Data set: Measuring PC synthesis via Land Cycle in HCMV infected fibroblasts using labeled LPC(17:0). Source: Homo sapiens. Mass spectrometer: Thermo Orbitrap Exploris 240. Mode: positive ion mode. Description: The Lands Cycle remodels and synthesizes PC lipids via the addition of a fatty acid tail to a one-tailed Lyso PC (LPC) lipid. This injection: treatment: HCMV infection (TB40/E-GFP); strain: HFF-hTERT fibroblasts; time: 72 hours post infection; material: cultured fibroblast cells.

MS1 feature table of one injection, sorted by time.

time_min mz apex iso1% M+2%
11.25 950.7949 8.9e5 76 31
11.25 922.7632 5.9e5 59 22
11.25 768.7066 4.1e5 62 14
11.25 890.8157 4.0e5 60 20
11.25 907.7270 4.0e5 73 26
11.25 852.8002 3.6e5 54 16
11.25 901.6459 2.1e5 62 -
11.25 962.7947 1.1e5 82 -
11.25 773.6619 1.0e5 - -
11.26 811.6777 1.5e5 55 43
11.26 868.7375 1.1e5 - -
11.28 1424.3907 3.0e5 134 -
11.29 856.7375 1.0e5 - -
11.35 878.8158 7.2e5 61 21
11.35 799.6776 3.1e5 44 18
11.35 799.7537 1.1e5 41 -
11.35 837.7697 1.1e5 - -
11.35 857.7410 8.0e4 - -
11.36 864.8005 1.3e5 - -
11.36 836.7688 1.0e5 - -
11.37 844.7376 3.7e5 62 18
11.39 849.6928 8.7e4 74 -
11.40 891.6824 8.7e4 55 -
11.41 832.7378 8.0e5 47 18
11.41 954.8474 7.8e5 64 23
11.41 917.8348 3.3e5 - -
11.41 875.7085 3.1e5 77 21
11.41 940.8322 1.5e5 - -
11.41 912.8008 1.2e5 50 -
11.41 441.2977 7.3e4 - -
11.43 837.6928 1.8e5 59 -
11.43 894.7324 1.2e5 71 -
11.43 978.8261 7.4e4 70 -
11.44 862.7843 1.6e5 - -
11.44 909.8628 1.1e5 - -
11.46 874.7847 9.7e4 - -
11.47 782.7222 6.2e5 53 18
11.47 825.6932 5.1e5 58 21
11.47 938.8154 4.8e5 78 -
11.47 866.8156 3.4e5 59 20
11.47 825.7694 2.1e5 53 -
11.47 787.6776 1.4e5 - -
11.48 966.8471 8.8e5 63 24
11.48 917.6980 4.6e5 65 27
11.48 923.7793 2.6e5 72 31
11.48 952.8316 2.3e5 60 -
11.48 841.6667 9.8e4 - -
11.48 725.3653 7.1e4 41 -
11.50 467.2621 9.1e4 - -
11.51 758.6801 1.1e5 46 -
11.51 883.7566 9.2e4 - -
11.51 709.5314 7.6e4 - -
11.51 1156.8625 7.0e4 50 -
11.52 772.6956 4.9e5 57 -
11.52 688.6021 4.5e5 58 15
11.52 693.5575 3.5e5 45 -
11.52 924.8360 1.5e5 54 -
11.52 918.8377 1.4e5 - -
11.54 916.8313 4.9e5 - -
11.54 1499.4105 3.7e5 101 90
11.54 864.7874 7.3e4 - -
11.55 859.7568 4.1e5 - -
11.55 813.7692 2.4e5 49 -
11.55 1498.4091 2.4e5 - -
11.55 879.8192 1.8e5 - -
11.55 863.7084 1.6e5 60 -
11.55 897.8626 1.5e5 50 -
11.55 850.7847 1.5e5 - -
11.55 720.4101 7.6e4 - -
11.57 813.6936 4.6e5 59 24
11.57 867.6824 1.2e5 - -
11.57 569.3664 9.4e4 - -
11.57 829.6671 8.9e4 - -
11.57 631.5422 7.5e4 - -
11.58 851.7085 6.6e5 57 -
11.59 920.7686 2.3e5 71 -
11.59 888.8001 2.1e5 72 -
11.61 858.7531 6.5e5 - -
11.61 643.5421 5.3e5 48 -
11.61 722.6803 3.4e5 68 -
11.61 851.7848 3.3e5 55 -
11.61 638.5867 1.7e5 45 -
11.61 882.7531 1.2e5 - -
11.61 451.3610 8.4e4 - -
11.61 900.8002 8.2e4 - -
11.61 659.5159 7.8e4 - -
11.61 708.6647 7.3e4 - -
11.61 442.2951 7.2e4 - -
11.62 664.6024 3.4e5 48 -
11.62 669.5577 3.0e5 58 -
11.62 748.6957 2.9e5 49 -
11.62 724.5268 2.1e5 39 -
11.62 1004.8627 1.2e5 76 -
11.62 970.7846 9.3e4 68 -
11.62 701.6201 7.6e4 - -
11.62 1154.8450 6.8e4 - -
11.63 1132.8633 1.2e5 82 -
11.63 868.6860 1.0e5 - -
11.63 467.2211 6.9e4 - -
11.65 861.7630 1.2e5 - -
